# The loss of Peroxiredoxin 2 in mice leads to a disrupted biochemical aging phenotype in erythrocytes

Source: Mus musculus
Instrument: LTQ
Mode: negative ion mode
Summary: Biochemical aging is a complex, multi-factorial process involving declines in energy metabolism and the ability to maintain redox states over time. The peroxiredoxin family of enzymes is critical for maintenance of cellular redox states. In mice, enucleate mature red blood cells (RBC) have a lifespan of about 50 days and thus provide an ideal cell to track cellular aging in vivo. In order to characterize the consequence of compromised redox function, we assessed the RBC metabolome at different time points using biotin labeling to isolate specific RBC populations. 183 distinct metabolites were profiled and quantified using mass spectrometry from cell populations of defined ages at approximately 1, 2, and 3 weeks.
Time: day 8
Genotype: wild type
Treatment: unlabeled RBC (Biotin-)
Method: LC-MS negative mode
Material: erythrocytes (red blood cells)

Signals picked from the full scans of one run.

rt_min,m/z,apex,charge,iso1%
4.87,457.8,1.2e3,-,-
4.87,428.7,1.1e3,-,-
4.87,446.5,1.0e3,-,-
4.87,544.0,9.5e2,-,-
4.88,326.3,2.6e3,-,-
4.88,280.2,2.1e3,-,-
4.88,405.3,1.8e3,-,-
4.88,324.3,1.2e3,-,-
4.88,526.3,1.2e3,-,-
4.88,538.4,1.1e3,-,-
4.88,435.1,9.9e2,-,-
4.89,364.2,2.4e3,-,-
4.89,484.7,2.3e3,-,-
4.89,501.9,1.8e3,-,-
4.89,156.5,1.8e3,-,-
4.89,820.2,1.3e3,-,-
4.89,492.6,1.1e3,-,-
4.89,402.9,9.7e2,-,-
4.90,516.2,2.8e3,-,-
4.90,462.1,2.1e3,-,-
4.90,323.2,1.7e3,-,-
4.90,357.7,1.2e3,-,-
4.90,489.7,1.1e3,-,-
4.90,479.6,9.3e2,-,-
4.90,431.3,1.8e3,-,-
4.90,584.6,1.4e3,-,-
4.90,386.5,1.3e3,-,-
4.90,350.4,1.3e3,-,-
4.90,476.4,1.2e3,-,-
4.91,362.1,2.9e3,-,-
4.91,542.3,2.4e3,1,46
4.91,523.8,1.7e3,-,-
4.91,446.2,1.6e3,-,-
4.91,594.3,1.0e3,-,-
4.92,557.3,2.8e3,-,-
4.92,624.6,2.7e3,-,-
4.92,208.1,2.4e3,-,-
4.92,436.8,2.3e3,-,-
4.92,452.7,2.1e3,-,-
4.92,432.4,2.0e3,-,-
4.92,503.0,2.0e3,-,-
4.92,374.7,1.8e3,-,-
4.92,408.9,1.5e3,-,-
4.92,514.6,1.2e3,-,-
4.92,366.4,1.0e3,-,-
4.92,499.0,1.0e3,-,-
4.92,518.6,9.4e2,-,-
4.92,136.3,6.8e3,-,-
4.92,244.9,5.4e3,-,-
4.92,312.4,5.4e3,-,-
4.92,417.4,4.7e3,-,-
4.92,230.0,4.3e3,-,-
4.92,502.5,4.1e3,-,-
4.92,407.3,4.0e3,-,-
4.92,286.4,3.8e3,-,-
4.92,509.6,3.5e3,1,17
4.92,202.2,3.3e3,-,-
4.92,765.6,3.0e3,-,-
4.92,488.9,2.5e3,-,-
4.92,448.6,2.5e3,-,-
4.92,616.1,2.0e3,-,-
4.92,391.3,2.0e3,-,-
4.92,443.1,2.0e3,-,-
4.92,600.3,1.8e3,-,-
4.92,377.2,1.7e3,-,-
4.92,713.7,1.7e3,-,-
4.92,435.5,1.6e3,-,-
4.92,447.3,1.5e3,-,-
4.92,419.4,1.5e3,-,-
4.92,306.2,1.5e3,-,-
4.92,434.6,1.5e3,-,-
4.92,687.3,1.3e3,-,-
4.92,445.3,1.1e3,-,-
4.92,422.1,1.1e3,-,-
4.92,617.8,1.0e3,-,-
4.92,595.4,1.0e3,-,-
4.93,228.5,1.2e4,-,-
4.93,252.0,9.6e3,-,-
4.93,356.7,5.9e3,-,-
4.93,264.9,4.4e3,-,-
4.93,226.2,4.4e3,-,-
4.93,378.8,4.2e3,-,-
4.93,819.0,3.6e3,-,-
4.93,274.9,3.3e3,-,-
4.93,370.1,3.2e3,-,-
4.93,402.1,2.5e3,-,-
4.93,396.4,2.4e3,-,-
4.93,518.1,2.3e3,-,-
4.93,411.0,2.2e3,-,-
4.93,407.9,2.2e3,-,-
4.93,650.8,2.2e3,-,-
4.93,522.0,2.2e3,-,-
4.93,808.2,2.1e3,-,-
4.93,476.8,2.0e3,-,-
4.93,588.0,1.8e3,-,-
4.93,519.8,1.8e3,-,-
4.93,822.1,1.7e3,1,84
4.93,586.0,1.6e3,-,-
4.93,666.1,1.5e3,-,-
4.93,578.6,1.5e3,-,-
